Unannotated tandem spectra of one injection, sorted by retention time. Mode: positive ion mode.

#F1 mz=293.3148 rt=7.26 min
mz | RA
:-: | :-:
107.0811 | 16
137.1316 | 20
142.1194 | 23
147.1143 | 23
149.0207 | 42
158.9617 | 32
159.1148 | 19
160.1332 | 100
161.1416 | 23
187.1134 | 21
193.1256 | 28
203.1829 | 19
226.1142 | 23
226.9527 | 18
238.0440 | 27
249.1836 | 22
273.2121 | 30
273.2476 | 19
274.2220 | 22
275.1024 | 19
289.9845 | 19
291.1622 | 19
291.2256 | 22

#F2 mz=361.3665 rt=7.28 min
mz | RA
:-: | :-:
110.0322 | 6
121.0260 | 3
151.0700 | 3
173.0925 | 17
179.1069 | 5
194.1262 | 6
223.1291 | 29
224.1317 | 3
233.1519 | 9
234.1250 | 3
234.1582 | 17
235.1301 | 100
236.1345 | 13
237.1448 | 3
271.1669 | 3
273.1824 | 9
274.1897 | 86
275.1609 | 13
275.1938 | 14
276.1649 | 4
276.1963 | 3
285.1822 | 3
287.1981 | 3
289.1768 | 4
291.1922 | 9
301.2114 | 5
303.1951 | 4
303.2281 | 5
306.1782 | 6
314.1836 | 7
315.1929 | 85
316.1961 | 16
317.2029 | 3
343.2231 | 34
344.2292 | 10
359.2188 | 17

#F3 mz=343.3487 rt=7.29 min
mz | RA
:-: | :-:
101.0037 | 19
117.0708 | 27
129.0727 | 21
130.0784 | 23
141.0646 | 35
145.0987 | 19
153.0569 | 16
156.9859 | 14
162.1408 | 17
163.0720 | 14
166.1225 | 18
179.0730 | 21
187.1119 | 17
207.1615 | 14
218.1813 | 15
219.1404 | 18
223.1082 | 14
227.1445 | 21
231.0657 | 17
231.1353 | 18
237.1637 | 15
239.1442 | 14
240.1977 | 16
247.1676 | 14
263.1851 | 18
275.1631 | 19
299.1982 | 19
300.1868 | 14
301.1441 | 15
303.2420 | 14
306.2501 | 19
324.3269 | 19
327.2252 | 32
333.8160 | 15
341.2116 | 100
341.2563 | 16

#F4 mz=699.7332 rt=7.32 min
mz | RA
:-: | :-:
150.0685 | 1
223.1308 | 1
226.9488 | 3
233.1514 | 2
234.1576 | 15
235.1293 | 5
235.1592 | 3
236.1349 | 2
237.1416 | 2
251.1588 | 2
263.1580 | 3
265.1427 | 1
271.1669 | 1
273.1432 | 1
273.1794 | 1
275.1608 | 11
276.1638 | 3
285.1818 | 2
287.1913 | 1
289.1774 | 2
303.1926 | 4
304.1975 | 1
314.1851 | 4
315.1932 | 35
316.1971 | 5
317.1979 | 1
331.1938 | 1
343.2236 | 13
344.2270 | 6
359.2199 | 14
360.2224 | 4
361.2349 | 100
362.2395 | 21
363.2411 | 4
364.2480 | 1
697.4727 | 1

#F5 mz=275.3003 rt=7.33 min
mz | RA
:-: | :-:
73.0425 | 17
105.0671 | 20
109.0684 | 21
109.0987 | 35
113.0536 | 19
119.0831 | 25
124.1186 | 20
133.1003 | 34
134.1040 | 31
137.0967 | 43
147.1152 | 31
157.1033 | 23
159.1184 | 19
159.1400 | 22
161.1013 | 19
161.1338 | 30
163.1102 | 33
167.1784 | 22
173.1310 | 30
177.1691 | 19
178.1025 | 22
181.1204 | 30
185.1307 | 31
194.1335 | 18
201.1263 | 17
203.1464 | 30
219.1738 | 33
221.1896 | 19
226.9408 | 18
238.0349 | 19
247.2062 | 45
248.1698 | 19
257.1883 | 100
258.1965 | 28
258.2377 | 22
273.1731 | 33

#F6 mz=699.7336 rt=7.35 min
mz | RA
:-: | :-:
207.1044 | 3
226.9489 | 4
234.1563 | 16
235.1288 | 3
243.1333 | 3
246.1596 | 4
250.1405 | 3
251.1676 | 6
261.1460 | 3
262.1920 | 3
263.1606 | 7
273.1457 | 4
273.1786 | 5
274.1547 | 5
275.1611 | 82
276.1638 | 15
291.1475 | 4
299.1578 | 4
315.1925 | 12
332.2094 | 3
337.2432 | 3
343.2240 | 13
345.3438 | 3
350.9908 | 3
359.2178 | 5
360.2192 | 5
361.2341 | 100
362.2376 | 13
363.2433 | 7
364.2437 | 3
367.2266 | 11
379.1917 | 3
385.2318 | 5
386.2333 | 3
430.9162 | 3
696.4522 | 3

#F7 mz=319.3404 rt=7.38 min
mz | RA
:-: | :-:
97.0615 | 8
105.0651 | 9
106.0732 | 10
119.0865 | 11
121.0998 | 25
127.0732 | 8
131.0872 | 13
133.0983 | 8
135.0822 | 9
137.0887 | 11
145.1027 | 19
147.1196 | 15
149.0950 | 9
150.1026 | 11
153.1259 | 9
159.1170 | 16
173.1306 | 13
175.1145 | 9
185.1358 | 15
187.0575 | 9
191.1426 | 9
217.1451 | 9
226.1171 | 9
235.2311 | 10
239.1757 | 21
247.2076 | 14
250.9767 | 8
257.1856 | 22
274.1298 | 10
275.2007 | 100
276.2052 | 24
281.1917 | 12
303.2281 | 16
315.2206 | 11
316.2279 | 9
317.2083 | 42

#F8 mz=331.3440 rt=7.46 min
mz | RA
:-: | :-:
97.1008 | 86
111.0799 | 86
115.9942 | 68
131.0845 | 80
149.0233 | 71
160.1203 | 69
181.0087 | 80
187.1120 | 73
200.8526 | 64
208.1767 | 64
220.0221 | 98
220.0635 | 71
237.1331 | 100
241.0405 | 80
251.1628 | 71
282.0900 | 73
293.1783 | 76
295.9342 | 76
329.2066 | 80
329.2466 | 54

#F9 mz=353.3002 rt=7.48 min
mz | RA
:-: | :-:
112.9245 | 16
122.1094 | 14
127.0349 | 18
139.0723 | 14
141.0692 | 15
162.1331 | 16
165.0726 | 19
171.0074 | 31
177.1265 | 15
187.1485 | 16
189.0160 | 20
190.0107 | 17
197.1250 | 15
201.1373 | 18
201.1684 | 14
209.1422 | 18
209.1681 | 21
210.9965 | 17
221.1301 | 14
229.1942 | 20
239.1349 | 18
244.1517 | 20
257.1195 | 18
271.0955 | 100
272.0941 | 14
272.1170 | 22
275.2144 | 22
282.2167 | 19
282.2836 | 20
291.2062 | 17
312.1348 | 18
313.2501 | 14
319.2228 | 25
321.2524 | 14
334.7216 | 18
336.2625 | 17

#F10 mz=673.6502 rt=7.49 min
mz | RA
:-: | :-:
112.0866 | 1
122.8449 | 1
153.0470 | 1
189.0163 | 2
189.0875 | 1
199.1303 | 1
220.9408 | 2
269.1808 | 1
271.0889 | 3
272.0941 | 1
282.3337 | 1
321.0630 | 1
329.1318 | 1
331.2252 | 1
333.9576 | 1
337.2345 | 1
340.3329 | 1
342.2149 | 1
343.2232 | 100
344.2257 | 24
345.0624 | 1
345.2295 | 4
346.2356 | 1
353.1719 | 11
354.1747 | 3
355.2818 | 2
356.2586 | 1
367.2199 | 2
369.9186 | 1
371.1595 | 1
375.2339 | 1
462.9471 | 1
603.3365 | 1

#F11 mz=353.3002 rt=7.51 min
mz | RA
:-: | :-:
109.0654 | 4
116.1270 | 4
128.1407 | 3
137.0966 | 3
171.0054 | 10
172.0994 | 3
181.7964 | 3
188.8687 | 3
189.0145 | 27
203.1402 | 3
207.0219 | 3
213.1669 | 3
217.2007 | 4
218.1430 | 3
226.9615 | 3
241.1577 | 3
258.1895 | 3
261.8149 | 3
271.0932 | 100
272.0939 | 19
285.1828 | 3
288.9170 | 3
289.1017 | 3
299.2153 | 3
310.2254 | 3
310.7338 | 4
313.2945 | 4
323.1025 | 3
331.3122 | 7
332.3560 | 4
333.1991 | 3
338.1926 | 3
341.0491 | 3
349.0175 | 4
349.1216 | 4
351.1778 | 3

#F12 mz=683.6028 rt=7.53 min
mz | RA
:-: | :-:
125.1093 | 1
171.0047 | 2
189.0154 | 6
190.0154 | 1
205.1190 | 1
224.1497 | 1
226.9529 | 1
271.0924 | 12
272.0995 | 3
331.2364 | 1
343.2224 | 6
344.2293 | 1
353.1718 | 100
354.1752 | 17
354.2431 | 1
355.1800 | 3
360.2246 | 2
363.2787 | 1
367.2168 | 1
371.1906 | 2
371.2573 | 1
372.1874 | 1
394.1985 | 1
399.2334 | 1
406.2011 | 1
610.8135 | 1
681.3731 | 2
681.4197 | 1

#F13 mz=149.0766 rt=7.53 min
mz | RA
:-: | :-:
93.0672 | 17
94.8668 | 21
95.0665 | 14
120.0807 | 32
121.0254 | 18
123.9635 | 16
128.9507 | 18
130.0648 | 20
131.0994 | 14
132.0056 | 17
134.0956 | 20
135.1043 | 100
135.9111 | 13
136.1065 | 31
142.1396 | 17

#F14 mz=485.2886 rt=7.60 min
mz | RA
:-: | :-:
110.0713 | 56
125.0179 | 60
132.9855 | 58
161.9840 | 57
174.1099 | 67
188.1066 | 82
197.9808 | 58
207.9095 | 64
226.9555 | 81
228.0359 | 57
261.1424 | 51
277.1422 | 64
282.0429 | 65
299.0845 | 57
327.1278 | 62
343.2299 | 60
345.2361 | 53
351.6691 | 51
353.8553 | 56
395.2000 | 61
396.4232 | 51
399.2091 | 54
399.3046 | 53
407.1999 | 71
415.8620 | 57
417.8566 | 62
420.1864 | 58
429.0920 | 53
435.8408 | 74
441.1531 | 58
441.2994 | 68
449.7621 | 61
463.7223 | 71
482.2628 | 64
483.2729 | 100

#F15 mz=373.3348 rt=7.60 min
mz | RA
:-: | :-:
158.9641 | 6
160.1302 | 7
201.1599 | 8
220.9319 | 8
253.1056 | 7
262.8849 | 7
272.2122 | 7
285.0282 | 6
295.1950 | 8
302.9613 | 6
304.2614 | 6
311.2039 | 7
329.2581 | 6
354.2484 | 6
371.1519 | 8
371.2545 | 100
371.3704 | 6

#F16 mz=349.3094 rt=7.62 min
mz | RA
:-: | :-:
107.0508 | 5
109.1007 | 4
136.9917 | 5
259.1655 | 6
270.9105 | 5
305.1714 | 4
307.2570 | 4
317.7563 | 7
340.9829 | 5
346.2424 | 7
347.2558 | 100

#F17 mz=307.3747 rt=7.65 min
mz | RA
:-: | :-:
52.9707 | 28
92.0582 | 24
95.0829 | 57
109.1004 | 54
111.0777 | 25
121.1013 | 22
123.1169 | 35
133.1002 | 39
135.1157 | 49
136.1198 | 37
137.1310 | 70
147.1145 | 22
149.0280 | 24
150.1097 | 21
153.1306 | 26
157.1219 | 21
159.1151 | 50
163.1469 | 44
165.1288 | 23
173.1296 | 38
175.1485 | 21
177.1313 | 60
177.1636 | 40
191.1475 | 25
192.1450 | 23
219.2130 | 24
220.2070 | 21
223.1674 | 41
225.1246 | 24
227.1983 | 21
243.2088 | 85
244.2125 | 31
251.2015 | 27
261.2191 | 100
262.2203 | 42
305.1559 | 63

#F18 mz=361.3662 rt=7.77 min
mz | RA
:-: | :-:
107.0506 | 17
121.0211 | 23
149.0923 | 25
153.1600 | 20
158.9613 | 17
172.1148 | 17
175.0693 | 20
181.0243 | 18
181.1033 | 20
185.0839 | 23
189.0462 | 17
191.1449 | 23
226.9550 | 18
233.1435 | 21
235.1299 | 24
237.1448 | 18
246.1640 | 19
247.1640 | 21
261.1453 | 18
263.1620 | 22
267.2708 | 18
275.1621 | 47
276.1700 | 21
281.9523 | 24
291.2015 | 18
295.2083 | 19
301.2100 | 22
303.1444 | 19
319.2117 | 19
341.3205 | 19
342.2107 | 17
343.2227 | 100
344.2276 | 35
346.2441 | 22
346.2753 | 23
359.2252 | 31

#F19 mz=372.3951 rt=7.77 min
mz | RA
:-: | :-:
109.1005 | 68
117.0722 | 51
131.0899 | 62
133.0886 | 55
143.0812 | 72
145.1056 | 67
150.1071 | 62
157.0954 | 51
169.1026 | 67
181.0966 | 100
183.1185 | 65
185.1297 | 65
187.1496 | 61
188.1336 | 72
191.1394 | 51
194.1025 | 57
203.0889 | 65
204.1195 | 65
204.8877 | 54
212.1626 | 70
213.1259 | 70
257.1191 | 52
263.1265 | 52
263.1620 | 61
273.1779 | 71
301.1695 | 58
304.9764 | 52
307.2093 | 67
313.1792 | 65
319.3041 | 58
326.2225 | 67
329.0916 | 58
348.6639 | 77
351.2322 | 71
353.2749 | 80
370.2732 | 55

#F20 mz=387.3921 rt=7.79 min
mz | RA
:-: | :-:
143.0825 | 4
157.0944 | 5
159.1155 | 7
170.0961 | 19
178.0947 | 5
179.1124 | 5
181.0838 | 8
184.1110 | 5
189.1282 | 4
203.1937 | 5
207.1037 | 4
212.1654 | 4
217.1182 | 20
218.1276 | 6
219.1252 | 7
221.1149 | 4
231.1075 | 5
231.1377 | 6
255.1160 | 4
257.1527 | 5
258.1561 | 35
259.1593 | 12
260.1774 | 8
269.1541 | 5
270.1565 | 4
271.1735 | 4
275.1584 | 7
285.1620 | 4
287.1586 | 12
299.1616 | 100
300.1665 | 20
301.1699 | 7
369.2390 | 15
370.2509 | 5
385.2307 | 5
385.2843 | 11

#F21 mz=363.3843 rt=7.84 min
mz | RA
:-: | :-:
110.0322 | 1
121.0241 | 3
135.0762 | 2
163.1097 | 1
175.1080 | 5
189.1243 | 2
194.1257 | 3
221.1475 | 2
223.1283 | 6
231.1344 | 2
233.1508 | 5
234.1586 | 23
235.1310 | 3
235.1636 | 3
245.1497 | 3
247.1667 | 8
249.1446 | 2
250.1797 | 3
259.2046 | 3
263.1613 | 5
264.1666 | 2
274.1550 | 5
275.1627 | 100
276.1649 | 15
277.1663 | 2
277.2144 | 5
292.1660 | 3
303.2307 | 2
305.2469 | 4
318.2499 | 1
322.2736 | 3
323.2718 | 1
345.2408 | 16
346.2473 | 12
347.2513 | 2
361.2362 | 2

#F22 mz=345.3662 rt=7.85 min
mz | RA
:-: | :-:
105.0711 | 9
109.1067 | 8
111.0419 | 9
117.0700 | 9
121.0649 | 8
134.1028 | 7
175.1114 | 8
176.1160 | 9
181.0403 | 7
189.0900 | 11
213.0881 | 8
233.1508 | 7
237.0743 | 8
247.1683 | 10
263.1717 | 8
273.1882 | 8
285.1035 | 9
285.1554 | 8
293.7059 | 8
297.1635 | 10
297.2424 | 8
301.2178 | 8
302.1579 | 10
304.2159 | 8
327.1994 | 7
343.1905 | 24
343.2255 | 100

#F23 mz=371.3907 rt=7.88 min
mz | RA
:-: | :-:
107.0816 | 14
119.0877 | 12
133.1002 | 17
134.0960 | 14
135.0748 | 14
145.1034 | 13
149.0900 | 12
165.1646 | 15
177.1078 | 12
179.1583 | 13
185.0922 | 16
193.1309 | 13
196.0787 | 13
199.1431 | 15
232.0010 | 12
232.0889 | 15
239.1317 | 16
245.1226 | 14
249.1703 | 21
249.9467 | 12
253.2093 | 14
264.0312 | 13
265.1381 | 16
277.2150 | 14
281.1399 | 20
283.1299 | 15
292.2111 | 19
292.7454 | 16
307.2239 | 94
313.1373 | 14
322.1659 | 13
327.2338 | 14
337.1649 | 13
353.2424 | 19
369.1953 | 100
369.2412 | 91

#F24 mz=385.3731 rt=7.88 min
mz | RA
:-: | :-:
109.1006 | 6
118.9789 | 8
139.1309 | 7
140.9936 | 5
142.9447 | 6
162.1407 | 5
169.0976 | 7
170.9917 | 8
199.0354 | 6
199.0628 | 6
202.9671 | 7
218.1255 | 12
219.1255 | 6
239.1809 | 6
253.2194 | 6
277.2183 | 6
279.2262 | 6
280.1246 | 6
301.1783 | 13
303.1551 | 6
305.2199 | 7
307.2219 | 100
308.2255 | 28
309.2224 | 5
325.2195 | 9
327.3400 | 6
333.1325 | 6
337.1686 | 6
341.1555 | 8
341.2473 | 6
343.1429 | 7
353.1481 | 6
369.2426 | 7
377.1905 | 6
383.2489 | 9
383.2984 | 6

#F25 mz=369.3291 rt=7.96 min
mz | RA
:-: | :-:
100.9136 | 35
109.1061 | 37
111.0798 | 29
147.1164 | 25
185.0299 | 28
191.1148 | 31
195.0046 | 34
195.0685 | 29
207.1069 | 37
207.1729 | 29
229.1157 | 44
236.1472 | 29
237.1481 | 29
247.1422 | 28
251.2317 | 25
253.2162 | 56
256.1025 | 29
263.1312 | 100
265.1511 | 38
281.1429 | 95
282.1530 | 41
283.1599 | 24
295.1553 | 45
299.1484 | 78
304.2126 | 38
304.7056 | 31
309.2306 | 25
313.1655 | 31
314.1627 | 27
315.2322 | 37
325.2158 | 44
327.1960 | 26
336.1426 | 31
337.1649 | 58
340.1748 | 27
367.1757 | 37

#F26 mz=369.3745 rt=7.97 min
mz | RA
:-: | :-:
96.0915 | 29
120.0207 | 26
141.0195 | 30
143.1446 | 58
151.1133 | 31
160.1178 | 30
165.1262 | 26
174.9694 | 26
180.1821 | 25
185.0813 | 27
189.1613 | 53
192.8848 | 43
207.1709 | 100
208.8975 | 25
228.1529 | 32
232.1357 | 35
233.0386 | 30
239.9816 | 35
252.9820 | 27
253.2126 | 42
263.1291 | 54
265.1932 | 25
272.1759 | 27
279.1646 | 32
281.1364 | 51
283.1934 | 34
295.1719 | 28
296.7318 | 29
299.1456 | 31
300.1592 | 27
308.2552 | 28
313.1739 | 58
323.2346 | 27
350.2635 | 28
367.1790 | 33
367.2714 | 26

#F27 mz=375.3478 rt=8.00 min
mz | RA
:-: | :-:
95.0432 | 6
148.1199 | 7
189.0248 | 9
227.1925 | 6
250.0257 | 5
252.1539 | 8
259.1048 | 5
295.1611 | 7
302.2416 | 6
304.1923 | 6
307.2242 | 100
308.2263 | 12
309.2311 | 6
310.1625 | 6
321.7867 | 5
323.7217 | 6
326.2075 | 9
331.1060 | 5
332.2656 | 12
346.2430 | 4
373.1664 | 7

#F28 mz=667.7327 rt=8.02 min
mz | RA
:-: | :-:
135.0057 | 3
159.0798 | 3
173.0643 | 4
205.1213 | 4
206.1250 | 2
219.0995 | 5
253.1124 | 3
254.1105 | 2
285.2505 | 2
297.1808 | 2
307.2224 | 42
307.2925 | 2
308.2317 | 6
309.1754 | 3
313.1662 | 3
324.2007 | 3
327.8846 | 2
341.2113 | 2
343.2137 | 2
345.2391 | 100
345.3483 | 3
346.2405 | 20
347.2405 | 2
370.2638 | 3
381.2421 | 3
382.2513 | 3
386.1670 | 2
386.2609 | 3
387.2148 | 58
388.2152 | 8
459.1668 | 3
462.9051 | 3
509.8315 | 2
599.1953 | 2
601.4623 | 2
653.4761 | 3

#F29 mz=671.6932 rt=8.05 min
mz | RA
:-: | :-:
150.0587 | 3
158.9667 | 3
167.0677 | 3
189.1561 | 4
212.0617 | 3
245.1167 | 4
253.2167 | 3
253.9518 | 3
271.1368 | 5
272.1633 | 3
287.1588 | 3
303.1937 | 3
307.2238 | 100
308.2258 | 28
309.2334 | 3
319.2338 | 4
345.2371 | 29
346.2421 | 17
347.2332 | 3
347.2914 | 3
351.2442 | 3
367.2543 | 4
369.2496 | 4
386.1948 | 3
387.2130 | 93
388.2166 | 15
389.2173 | 9
402.9234 | 3
433.2861 | 3
458.2502 | 3
459.2262 | 4
487.5357 | 3
509.2921 | 3
538.8931 | 3
625.9988 | 3
668.4130 | 3

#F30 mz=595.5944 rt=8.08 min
mz | RA
:-: | :-:
119.0443 | 9
157.1084 | 8
172.8838 | 8
173.0041 | 7
173.1193 | 8
207.0960 | 8
217.1134 | 8
226.9560 | 9
229.0652 | 8
265.9560 | 9
273.1493 | 9
277.0779 | 7
277.2124 | 8
286.3068 | 9
297.0858 | 9
307.1548 | 6
307.2245 | 100
308.2287 | 61
309.1301 | 7
309.2267 | 29
312.8284 | 8
313.1804 | 8
314.2165 | 8
327.2293 | 9
343.2102 | 7
345.2419 | 8
377.1954 | 9
379.9247 | 10
385.7137 | 11
414.9018 | 8
421.1668 | 7
439.2964 | 10
525.2762 | 14
551.4419 | 10
553.9211 | 8
593.3743 | 8

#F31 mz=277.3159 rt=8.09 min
mz | RA
:-: | :-:
93.0715 | 20
105.0698 | 21
109.1012 | 19
119.0875 | 19
121.0701 | 25
121.1001 | 40
131.0817 | 20
133.1005 | 57
135.1141 | 54
143.0836 | 19
147.1166 | 79
149.0228 | 38
149.0907 | 33
149.1310 | 25
150.0252 | 21
151.1117 | 58
162.8975 | 21
165.1297 | 20
179.1457 | 19
185.1339 | 45
189.1253 | 23
189.1653 | 40
191.1434 | 20
195.1326 | 19
195.9149 | 20
198.9910 | 19
203.1895 | 42
213.1631 | 43
219.1415 | 20
221.1565 | 19
231.1732 | 100
233.0674 | 19
241.1898 | 35
249.2251 | 35
263.1379 | 20
275.1565 | 20

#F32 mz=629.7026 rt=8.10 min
mz | RA
:-: | :-:
80.0569 | 2
106.8970 | 2
133.0803 | 2
175.0336 | 2
200.8478 | 2
223.1449 | 2
231.8387 | 2
231.9266 | 2
233.1858 | 2
261.2499 | 2
272.9134 | 2
282.6864 | 2
306.8891 | 2
307.2233 | 20
308.2290 | 15
309.2245 | 2
313.1355 | 2
343.2315 | 2
344.2220 | 2
345.2410 | 100
346.1998 | 2
346.2440 | 32
346.3052 | 2
347.2485 | 3
347.9569 | 2
348.2465 | 2
354.8947 | 2
379.2165 | 2
401.3171 | 2
410.2592 | 2
418.8803 | 2
424.9004 | 2
429.7787 | 2
430.9179 | 2
626.3848 | 2

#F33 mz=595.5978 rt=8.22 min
mz | RA
:-: | :-:
158.9633 | 7
184.8898 | 7
199.1982 | 5
238.1058 | 5
247.1618 | 5
248.1387 | 6
275.1491 | 5
306.0835 | 5
307.2223 | 100
308.2275 | 70
308.2701 | 7
309.2295 | 11
311.1485 | 5
320.8575 | 6
393.9480 | 5
405.8970 | 6
430.9044 | 5
499.9734 | 5
517.3622 | 8
525.2806 | 3
579.3399 | 5
593.3679 | 6

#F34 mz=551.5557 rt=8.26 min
mz | RA
:-: | :-:
129.9858 | 21
133.0893 | 22
158.9656 | 38
197.8948 | 21
198.0208 | 20
213.0399 | 22
217.0813 | 25
226.9493 | 22
232.1415 | 27
251.1194 | 27
268.8816 | 22
269.2141 | 20
279.9395 | 21
288.9171 | 26
290.0600 | 20
307.2237 | 100
327.9466 | 21
333.2030 | 25
336.9238 | 24
403.2961 | 23
432.6622 | 21
448.2671 | 24
476.7545 | 22
481.2639 | 26
514.3262 | 20
514.7369 | 25
519.3456 | 23
523.2861 | 22
527.9867 | 23
536.3872 | 22
537.9850 | 20
548.3404 | 32
549.0448 | 21
549.3011 | 30
549.3409 | 35
549.4337 | 26

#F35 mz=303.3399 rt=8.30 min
mz | RA
:-: | :-:
109.1023 | 36
119.0879 | 14
121.0993 | 13
124.1256 | 13
125.0940 | 12
137.1367 | 10
143.1483 | 11
147.1137 | 11
148.1203 | 13
149.0930 | 14
150.1347 | 12
151.1141 | 14
161.1345 | 12
161.1522 | 15
165.1704 | 12
166.1615 | 12
167.1736 | 12
183.1382 | 12
188.1536 | 17
189.1628 | 70
190.1672 | 16
197.0810 | 15
197.1480 | 13
207.1749 | 100
208.1833 | 32
243.9443 | 13
245.0862 | 14
253.2151 | 69
254.2224 | 28
255.2236 | 13
261.1015 | 13
279.1708 | 11
285.2476 | 14
286.2129 | 15
288.1996 | 16
301.1280 | 23

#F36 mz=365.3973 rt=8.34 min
mz | RA
:-: | :-:
105.0757 | 6
111.0362 | 6
114.0313 | 7
121.0611 | 5
135.1170 | 6
137.0551 | 8
149.0932 | 13
151.0992 | 6
158.9610 | 9
170.0544 | 6
181.1189 | 5
193.1194 | 10
209.1142 | 7
222.1606 | 15
226.9597 | 5
234.1656 | 6
236.1665 | 5
237.1480 | 9
251.1624 | 10
251.2359 | 5
252.1684 | 6
261.2173 | 9
263.1611 | 100
264.1641 | 23
265.1692 | 6
275.1824 | 6
276.1782 | 6
277.1743 | 7
278.2440 | 5
291.1943 | 11
307.2259 | 8
325.0558 | 6
347.2580 | 19
347.2960 | 6
363.1688 | 7
363.2484 | 6

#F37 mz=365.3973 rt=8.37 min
mz | RA
:-: | :-:
107.9672 | 7
152.0792 | 7
158.9654 | 16
165.1269 | 8
167.0965 | 8
173.1353 | 7
179.1028 | 9
193.1179 | 6
194.1229 | 6
206.1268 | 8
207.9333 | 6
209.1401 | 9
222.1620 | 7
226.9489 | 6
227.9526 | 6
235.1230 | 12
237.1435 | 7
249.1399 | 7
249.1776 | 7
250.1428 | 8
251.2328 | 7
262.1576 | 8
263.1609 | 100
264.1624 | 22
298.1778 | 6
305.1621 | 8
307.2247 | 18
308.2321 | 10
309.1655 | 9
310.1704 | 6
317.1796 | 7
321.1198 | 7
347.2547 | 12
363.1625 | 8
363.2512 | 11
363.7045 | 6

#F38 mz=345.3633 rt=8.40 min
mz | RA
:-: | :-:
109.1011 | 65
111.0530 | 42
115.0378 | 49
117.0857 | 65
143.0738 | 44
147.9945 | 42
155.1054 | 45
156.1077 | 42
179.8812 | 44
185.0957 | 53
205.1595 | 51
215.1769 | 42
242.2010 | 41
265.1328 | 52
275.1627 | 41
279.2374 | 62
297.2543 | 47
307.2228 | 51
307.2722 | 50
308.2146 | 41
317.8107 | 53
328.1941 | 49
343.2224 | 100
343.2771 | 56

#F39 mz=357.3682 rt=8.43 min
mz | RA
:-: | :-:
107.0821 | 82
111.0656 | 68
117.0709 | 89
134.1082 | 62
175.1177 | 100
201.1466 | 71
211.1593 | 82
220.9328 | 77
253.2143 | 71
258.2352 | 70
267.1227 | 62
295.1590 | 79
298.2226 | 70
317.2293 | 77
343.2173 | 84
354.2724 | 70
355.1793 | 68
355.2357 | 61
355.2825 | 61
355.3105 | 64

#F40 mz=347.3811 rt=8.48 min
mz | RA
:-: | :-:
109.0616 | 17
131.0815 | 13
153.1312 | 17
160.1157 | 16
161.1320 | 16
172.0478 | 12
193.9982 | 13
221.1516 | 13
247.2048 | 31
278.8917 | 14
285.2155 | 25
293.1042 | 16
295.1516 | 13
303.2312 | 25
303.8913 | 18
304.2313 | 14
307.2254 | 14
309.1655 | 18
333.2102 | 19
345.2397 | 100

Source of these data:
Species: Cyanobacteria
Mass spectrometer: maXis
Preparation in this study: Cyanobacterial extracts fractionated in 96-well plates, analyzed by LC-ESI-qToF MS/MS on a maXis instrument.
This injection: method: LC-ESI-qToF MS/MS, maXis
Title: Cyanobacteria
